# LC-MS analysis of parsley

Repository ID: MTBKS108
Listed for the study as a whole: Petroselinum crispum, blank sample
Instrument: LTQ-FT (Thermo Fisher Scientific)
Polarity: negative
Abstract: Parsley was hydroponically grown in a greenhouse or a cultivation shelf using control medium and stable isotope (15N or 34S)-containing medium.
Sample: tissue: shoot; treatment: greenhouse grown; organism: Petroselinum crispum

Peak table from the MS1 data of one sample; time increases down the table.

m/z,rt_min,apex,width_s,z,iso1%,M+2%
874.354,38.27,2.6e4,12,-,-,-
581.590,38.27,2.5e4,18,-,-,-
371.171,38.27,2.1e4,14,-,-,-
579.266,38.27,1.8e4,12,-,-,-
763.248,38.30,6.5e4,12,1,33,-
613.235,38.30,3.8e4,14,-,-,-
581.562,38.30,3.7e4,15,-,-,-
649.981,38.30,3.7e4,8,-,-,-
1157.358,38.30,3.3e4,16,1,76,-
896.221,38.30,2.6e4,12,2,105,-
919.309,38.30,1.8e4,23,-,-,-
1050.256,38.33,6.4e4,12,-,-,-
1391.302,38.33,5.4e4,12,1,59,-
861.304,38.33,5.2e4,16,1,40,-
489.104,38.33,3.5e4,16,1,28,-
911.304,38.33,2.3e4,12,-,-,-
1043.223,38.33,2.0e4,8,2,116,-
818.329,38.36,6.9e4,10,1,57,16
335.135,38.36,4.3e4,21,1,15,-
799.361,38.36,3.9e4,14,1,33,-
1233.352,38.36,3.9e4,12,1,69,25
695.648,38.36,3.7e4,12,-,-,-
559.167,38.36,3.6e4,18,1,30,-
581.576,38.36,3.0e4,8,-,-,-
879.386,38.36,2.7e4,12,1,29,-
526.192,38.36,2.7e4,10,-,-,-
1031.289,38.36,2.7e4,12,-,-,-
649.997,38.36,2.6e4,14,-,-,-
725.193,38.36,2.5e4,14,-,-,-
613.887,38.36,2.0e4,12,-,-,-
563.142,38.36,1.9e4,16,-,-,-
480.438,38.36,1.9e4,10,-,-,-
1155.303,38.36,1.9e4,8,-,-,-
969.419,38.36,1.9e4,17,-,-,-
771.199,38.39,9.5e4,14,1,36,-
1213.384,38.39,8.7e4,10,1,63,-
584.207,38.39,6.5e4,16,-,-,-
872.338,38.39,4.9e4,10,1,60,-
853.372,38.39,3.2e4,12,1,40,-
825.322,38.39,3.1e4,17,1,38,-
680.203,38.39,2.7e4,10,1,44,-
794.328,38.39,2.6e4,12,1,51,-
973.450,38.39,2.6e4,12,1,54,-
1027.461,38.39,2.0e4,14,-,-,-
887.376,38.39,1.9e4,23,1,58,-
1135.373,38.43,7.8e4,10,1,59,19
879.332,38.43,6.2e4,15,1,37,-
923.377,38.43,6.1e4,15,1,44,-
949.450,38.43,4.6e4,10,1,37,-
1051.294,38.43,2.6e4,13,1,39,-
480.445,38.43,2.5e4,29,-,-,-
1023.428,38.43,2.4e4,12,1,47,-
623.164,38.43,2.1e4,23,-,-,-
690.628,38.43,2.0e4,14,-,-,-
973.377,38.43,2.0e4,17,1,42,-
361.097,38.46,8.1e4,12,-,-,-
509.152,38.46,7.4e4,23,1,23,-
977.388,38.46,6.5e4,13,1,44,15
775.360,38.46,2.5e4,15,1,41,-
1003.461,38.46,2.3e4,10,1,44,-
953.424,38.46,2.3e4,13,1,51,-
949.376,38.46,2.1e4,11,-,-,-
1027.388,38.46,2.0e4,15,1,55,-
625.178,38.50,9.0e4,17,1,29,-
899.377,38.50,6.4e4,15,1,40,-
375.166,38.50,4.4e4,17,-,-,-
951.277,38.50,3.9e4,13,1,47,-
465.162,38.50,3.6e4,21,1,27,-
801.322,38.50,2.7e4,15,1,42,-
875.413,38.50,2.4e4,13,1,51,-
661.235,38.50,2.4e4,40,1,36,-
671.183,38.50,2.2e4,15,-,-,-
725.269,38.50,1.8e4,13,-,-,-
517.157,38.53,6.5e4,19,1,23,-
391.198,38.53,2.7e4,17,-,-,-
843.257,38.53,2.3e4,13,1,37,-
607.189,38.53,1.9e4,17,-,-,-
947.434,38.53,1.8e4,15,-,-,-
761.288,38.57,5.7e4,15,1,32,11
835.251,38.57,3.2e4,17,1,37,-
537.183,38.57,2.9e4,15,-,-,-
581.613,38.57,2.3e4,11,-,-,-
491.177,38.57,2.0e4,15,-,-,-
650.035,38.57,1.9e4,9,-,-,-
787.303,38.61,7.4e4,27,1,42,-
833.309,38.61,3.9e4,25,1,56,-
817.277,38.61,2.5e4,13,1,46,-
831.292,38.61,2.3e4,29,1,33,-
393.177,38.61,1.8e4,17,-,-,-
763.266,38.64,7.7e4,16,1,32,9
687.197,38.64,6.7e4,20,1,30,-
803.298,38.64,3.1e4,25,1,40,-
501.162,38.64,3.1e4,18,-,-,-
719.277,38.64,2.4e4,13,-,-,-
827.262,38.64,2.0e4,16,1,48,-
399.130,38.64,2.0e4,28,-,-,-
1185.317,38.64,2.0e4,13,1,67,-
1233.375,38.68,2.5e4,16,1,64,-
613.909,38.68,2.1e4,40,-,-,-
857.273,38.68,2.0e4,13,-,-,-
736.689,38.68,1.8e4,34,-,-,-
655.261,38.72,5.5e4,27,1,33,-
1087.262,38.72,5.4e4,14,-,-,-
581.582,38.72,3.2e4,9,-,-,-
526.197,38.72,3.1e4,44,-,-,-
1095.300,38.72,3.1e4,14,1,66,-
1189.383,38.72,3.0e4,16,1,56,-
1163.333,38.72,2.8e4,11,1,69,-
611.145,38.72,2.3e4,23,1,40,-
1011.209,38.72,2.2e4,14,1,44,-
645.204,38.72,1.8e4,14,-,-,-
690.626,38.72,1.8e4,18,-,-,-
383.193,38.76,5.2e4,18,1,20,-
769.219,38.76,3.4e4,18,1,37,-
1187.368,38.76,3.0e4,18,1,60,-
495.209,38.76,2.9e4,20,1,23,-
650.006,38.76,2.8e4,49,-,-,-
1451.826,38.76,2.8e4,12,1,69,-
526.211,38.76,2.5e4,40,-,-,-
823.136,38.76,1.8e4,14,-,-,-
1159.338,38.80,7.7e4,14,1,48,20
1263.365,38.80,6.8e4,14,1,59,36
561.126,38.80,4.2e4,16,1,22,-
1381.254,38.80,2.3e4,21,-,-,-
477.104,38.80,2.2e4,20,1,32,-
1169.286,38.80,1.9e4,18,1,54,-
671.256,38.80,1.9e4,33,-,-,-
690.649,38.80,1.8e4,30,-,-,-
389.182,38.84,3.6e4,15,-,-,-
433.172,38.84,3.5e4,18,1,21,-
581.602,38.84,3.0e4,19,-,-,-
557.188,38.84,2.9e4,19,1,27,-
971.378,38.84,2.9e4,11,1,42,-
1421.314,38.84,2.5e4,13,1,57,-
435.188,38.84,2.4e4,36,-,-,-
581.574,38.84,1.9e4,20,-,-,-
687.251,38.84,1.8e4,15,-,-,-
713.303,38.88,7.1e4,13,1,36,9
1165.385,38.88,6.3e4,13,1,48,20
1191.400,38.88,3.4e4,10,1,80,20
470.161,38.88,2.5e4,15,-,-,-
821.381,38.88,2.5e4,12,1,34,-
480.442,38.88,2.1e4,44,-,-,-
613.896,38.88,1.8e4,44,-,-,-
873.397,38.91,3.6e4,12,1,44,-
581.209,38.91,2.6e4,19,-,-,-
711.287,38.91,2.5e4,14,1,29,-
899.414,38.91,1.9e4,10,1,53,-
480.456,38.91,1.8e4,21,-,-,-
651.157,38.94,9.2e4,14,1,33,-
699.251,38.94,5.5e4,16,1,30,-
619.188,38.94,4.0e4,20,1,31,-
1135.373,38.94,3.3e4,14,1,46,-
581.586,38.94,2.6e4,36,-,-,-
827.188,38.94,2.3e4,11,1,48,-
375.166,38.97,5.9e4,40,-,-,-
651.290,38.97,3.6e4,11,1,23,-
593.151,38.97,3.5e4,24,-,-,-
419.102,38.97,2.8e4,18,-,-,-
825.339,38.97,2.2e4,14,1,34,-
431.120,38.97,1.8e4,29,-,-,-
665.194,39.00,3.5e4,22,1,27,-
803.392,39.00,2.5e4,14,1,39,-
605.285,39.00,2.5e4,11,-,-,-
683.147,39.03,7.1e4,22,1,30,8
1239.435,39.03,3.1e4,10,1,59,28
385.114,39.03,2.4e4,22,1,20,17
521.188,39.03,1.9e4,24,-,-,-
817.219,39.07,4.0e4,10,1,39,-
1163.385,39.07,2.0e4,12,1,73,-
1185.331,39.07,1.9e4,10,1,57,-
1125.310,39.07,1.8e4,16,1,63,-
639.157,39.10,5.5e4,16,1,25,-
845.214,39.10,3.1e4,12,1,53,-
1263.436,39.10,2.7e4,10,1,67,-
827.392,39.10,2.0e4,12,1,39,-
463.219,39.14,9.5e4,13,1,23,-
565.251,39.14,9.4e4,21,1,28,-
569.209,39.14,1.8e4,20,1,32,-
503.177,39.17,4.9e4,35,1,27,-
335.135,39.17,4.7e4,19,1,16,-
551.178,39.17,3.8e4,19,1,33,-
519.245,39.17,3.3e4,21,1,27,-
489.162,39.17,3.3e4,17,1,22,-
361.151,39.17,2.3e4,31,-,-,-
523.204,39.20,7.6e4,21,-,-,-
449.109,39.20,5.0e4,21,1,24,-
791.334,39.20,3.4e4,19,1,42,-
431.156,39.20,2.4e4,17,-,-,-
1127.325,39.20,2.0e4,13,1,55,-
517.157,39.24,3.5e4,21,1,27,-
325.133,39.24,2.7e4,15,-,-,-
663.251,39.24,1.8e4,13,-,-,-
793.351,39.24,1.7e4,13,1,51,-
221.048,39.28,3.2e4,9,-,-,-
563.162,39.28,3.1e4,24,1,32,-
460.129,39.28,3.1e4,11,-,-,-
483.209,39.28,1.8e4,34,-,-,-
563.235,39.31,6.9e4,15,1,19,-
789.318,39.31,3.6e4,22,-,-,-
341.125,39.31,2.9e4,15,1,18,-
845.272,39.31,2.1e4,15,1,38,-
709.365,39.31,2.0e4,13,-,-,-
847.360,39.31,1.8e4,15,1,36,-
1097.315,39.31,1.8e4,11,1,44,-
533.152,39.31,1.8e4,22,-,-,-
655.224,39.35,9.1e4,15,1,34,-
715.318,39.35,5.7e4,15,1,36,-
591.193,39.35,3.4e4,35,1,36,-
559.204,39.35,2.2e4,17,1,33,-
481.266,39.39,4.7e4,13,1,25,-
549.165,39.39,2.9e4,16,1,26,-
839.391,39.39,2.4e4,16,1,49,-
835.324,39.42,5.7e4,16,1,42,12
496.140,39.42,4.5e4,16,1,18,-
1023.262,39.46,7.8e4,11,1,53,19
1027.330,39.46,6.1e4,14,1,43,16
355.104,39.46,2.7e4,24,1,15,-
371.135,39.46,2.3e4,20,-,-,-
371.099,39.46,2.2e4,22,-,-,-
729.264,39.50,8.1e4,20,1,31,-
305.107,39.50,7.3e4,22,1,13,-
1001.261,39.50,1.9e4,11,1,41,-
1391.302,39.54,7.1e4,13,1,66,25
1203.362,39.54,5.8e4,13,1,51,18
713.302,39.54,4.8e4,13,1,31,-
447.094,39.54,3.6e4,15,1,28,-
489.104,39.54,3.2e4,13,1,29,-
695.648,39.54,2.9e4,9,-,-,-
757.292,39.58,1.8e4,15,1,36,-
857.200,39.61,9.7e4,15,1,41,9
691.300,39.61,6.4e4,15,1,33,-
1077.331,39.61,5.1e4,15,1,51,19
1157.358,39.61,4.4e4,18,1,53,28
699.253,39.61,3.4e4,15,1,32,21
581.566,39.61,2.1e4,15,-,-,-
1173.353,39.61,1.9e4,11,-,-,-
385.187,39.64,8.7e4,17,1,24,-
593.152,39.64,3.2e4,24,1,42,-
499.146,39.64,2.3e4,15,-,-,-
811.194,39.64,2.2e4,17,1,34,25
526.185,39.64,2.0e4,17,-,-,-
683.259,39.68,4.4e4,26,1,30,-
817.386,39.68,4.3e4,12,1,46,-
603.234,39.68,3.0e4,15,1,28,-
823.361,39.68,2.9e4,12,1,37,-
1015.443,39.68,2.4e4,10,1,49,-
649.986,39.68,2.0e4,17,-,-,-
889.392,39.72,8.2e4,15,1,48,27
679.152,39.72,4.4e4,17,1,24,-
813.376,39.72,3.4e4,13,1,54,-
437.167,39.72,3.3e4,17,1,32,-
499.204,39.72,2.1e4,15,-,-,-
969.418,39.75,9.0e4,13,1,47,-
1111.351,39.75,8.7e4,11,1,54,22
917.330,39.75,4.6e4,13,1,46,-
913.320,39.75,2.5e4,15,1,60,-
985.414,39.75,2.0e4,19,1,50,-
526.201,39.75,2.0e4,9,-,-,-
650.008,39.75,2.0e4,9,-,-,-
1107.341,39.78,5.4e4,11,1,58,13
669.168,39.78,4.3e4,15,1,30,-
993.346,39.78,2.8e4,15,1,43,22
1233.373,39.78,2.4e4,15,1,54,26
488.150,39.78,2.3e4,22,-,-,-
544.204,39.78,2.2e4,17,1,22,-
459.187,39.82,7.3e4,24,-,-,-
1187.367,39.82,6.7e4,15,1,57,23
449.167,39.82,4.3e4,28,1,16,-
553.157,39.82,2.7e4,13,-,-,-
526.172,39.82,1.8e4,19,-,-,-
665.136,39.86,3.1e4,17,1,33,-
477.104,39.86,2.9e4,15,1,21,-
695.316,39.86,2.3e4,13,-,-,-
567.266,39.86,2.1e4,17,1,23,-
519.115,39.86,1.9e4,19,-,-,-
487.146,39.90,9.8e4,22,-,-,-
497.224,39.90,6.1e4,24,1,21,-
401.185,39.93,2.4e4,15,1,15,-
629.209,39.93,2.1e4,18,1,32,-
713.157,39.96,2.7e4,22,1,32,12
498.162,40.00,7.2e4,20,1,22,-
477.198,40.00,6.8e4,32,1,22,-
563.235,40.00,3.5e4,22,1,23,-
379.198,40.04,5.1e4,13,1,13,-
547.240,40.04,4.0e4,29,1,27,-
775.266,40.04,2.2e4,13,1,39,-
581.583,40.08,1.8e4,12,-,-,-
571.225,40.12,2.4e4,14,1,29,-
795.329,40.15,3.3e4,16,1,36,-
779.276,40.15,3.2e4,23,1,41,-
289.130,40.15,2.9e4,18,-,-,-
965.387,40.15,2.7e4,14,1,38,-
679.152,40.15,2.5e4,16,1,26,-
803.355,40.15,2.0e4,14,1,29,-
839.320,40.15,1.8e4,14,-,-,-
338.088,40.19,3.4e4,24,-,-,-
327.109,40.19,2.4e4,25,-,-,-
679.282,40.19,2.3e4,18,1,30,-
485.224,40.23,3.6e4,16,1,20,-
1113.366,40.23,2.8e4,11,1,52,-
721.329,40.23,2.4e4,14,1,36,-
595.225,40.23,2.4e4,18,1,27,-
595.131,40.23,2.2e4,20,1,30,-
529.120,40.23,1.9e4,22,-,-,-
891.387,40.23,1.8e4,11,1,36,-
439.219,40.23,1.8e4,16,-,-,-
613.214,40.27,1.8e4,18,1,31,-
967.403,40.31,5.4e4,20,1,46,-
797.345,40.31,4.8e4,11,1,36,19
337.151,40.31,4.6e4,15,1,13,-
1189.384,40.31,3.5e4,13,1,55,23
683.313,40.31,1.9e4,17,1,29,-
973.450,40.34,6.4e4,11,1,41,15
801.376,40.34,3.1e4,13,1,47,-
431.193,40.34,2.8e4,20,1,21,-
526.215,40.34,2.6e4,13,1,17,-
793.296,40.34,2.2e4,13,1,27,-
449.167,40.34,1.8e4,22,-,-,-
971.434,40.38,4.1e4,17,1,51,-
535.204,40.41,3.4e4,35,-,-,-
635.166,40.41,2.8e4,20,1,24,-
551.178,40.44,4.1e4,29,1,24,-
417.141,40.44,1.8e4,17,-,-,-
597.146,40.48,3.1e4,15,1,25,-
603.193,40.48,1.8e4,17,-,-,-
811.193,40.52,2.7e4,15,1,41,-
367.104,40.52,2.3e4,26,-,-,-
593.209,40.56,5.3e4,44,1,24,-
647.219,40.56,5.2e4,20,1,30,-
625.141,40.59,6.6e4,14,1,28,-
619.167,40.59,4.9e4,14,1,33,-
369.159,40.59,4.0e4,18,1,12,-
525.219,40.59,4.0e4,22,1,19,-
397.187,40.59,1.8e4,18,-,-,-
681.298,40.63,3.2e4,20,1,38,-
341.088,40.67,3.3e4,13,1,19,-
605.245,40.67,2.1e4,16,1,26,-
649.235,40.71,6.2e4,18,1,27,-
543.136,40.71,5.7e4,20,1,25,-
607.188,40.71,4.1e4,18,1,28,-
683.240,40.71,3.8e4,13,1,31,-
503.178,40.71,3.7e4,20,-,-,-
573.183,40.71,3.7e4,16,1,34,-
519.172,40.71,3.1e4,31,1,22,84
537.198,40.71,2.4e4,18,-,-,-
495.115,40.71,1.8e4,18,1,43,-
565.178,40.74,6.7e4,25,1,24,-
341.125,40.74,6.5e4,13,1,16,-
685.256,40.74,2.0e4,13,1,30,-
923.283,40.74,1.8e4,16,1,49,-
801.209,40.78,4.6e4,13,1,34,-
499.146,40.78,3.3e4,20,1,27,-
755.204,40.78,2.4e4,13,1,38,-
1013.409,40.78,2.4e4,13,1,49,-
1047.428,40.78,2.3e4,13,1,44,-
589.178,40.81,5.5e4,22,1,28,-
849.303,40.81,2.5e4,17,1,37,-
969.419,40.81,2.2e4,17,-,-,-
581.570,40.81,2.1e4,43,-,-,-
526.184,40.81,2.0e4,45,-,-,-
973.450,40.85,2.6e4,15,1,55,-
618.204,40.85,1.8e4,19,-,-,-
649.963,40.85,1.8e4,13,-,-,-
461.167,40.89,5.4e4,15,1,18,-
1245.374,40.89,3.9e4,13,1,49,29
489.104,40.89,3.7e4,13,1,20,-
511.167,40.89,2.4e4,19,1,23,-
897.434,40.89,2.2e4,13,1,50,-
825.376,40.92,9.2e4,13,1,37,-
387.203,40.92,6.6e4,15,1,18,-
415.161,40.92,5.7e4,27,1,19,-
737.157,40.92,3.0e4,20,1,31,-
1169.358,40.92,3.0e4,11,1,50,-
526.175,40.92,2.2e4,17,-,-,-
649.982,40.92,2.1e4,8,-,-,-
859.418,40.92,2.0e4,13,1,50,-
749.360,40.96,7.4e4,11,1,34,-
877.371,40.96,6.3e4,20,1,41,12
801.354,40.96,5.9e4,13,1,37,-
475.128,40.96,3.0e4,27,1,26,-
523.204,40.96,2.4e4,55,1,26,-
723.308,40.99,5.4e4,11,1,30,-
823.360,40.99,3.5e4,18,1,43,-
629.209,40.99,3.3e4,18,1,27,-
707.313,40.99,2.6e4,16,1,28,-
487.092,40.99,2.2e4,22,-,-,-
1195.301,40.99,2.1e4,11,1,45,-
487.146,41.03,4.9e4,18,1,21,9
711.345,41.03,2.2e4,80,-,-,-
526.201,41.03,1.8e4,14,-,-,-
413.146,41.07,8.8e4,16,1,19,-
679.340,41.07,7.4e4,14,1,28,-
827.297,41.07,6.4e4,14,1,40,-
875.355,41.07,4.1e4,18,1,43,-
567.266,41.07,2.2e4,16,1,26,-
713.361,41.07,2.2e4,119,1,37,-
767.204,41.07,2.0e4,12,1,37,-
445.211,41.11,6.4e4,14,1,15,-
605.152,41.11,4.5e4,14,1,29,-
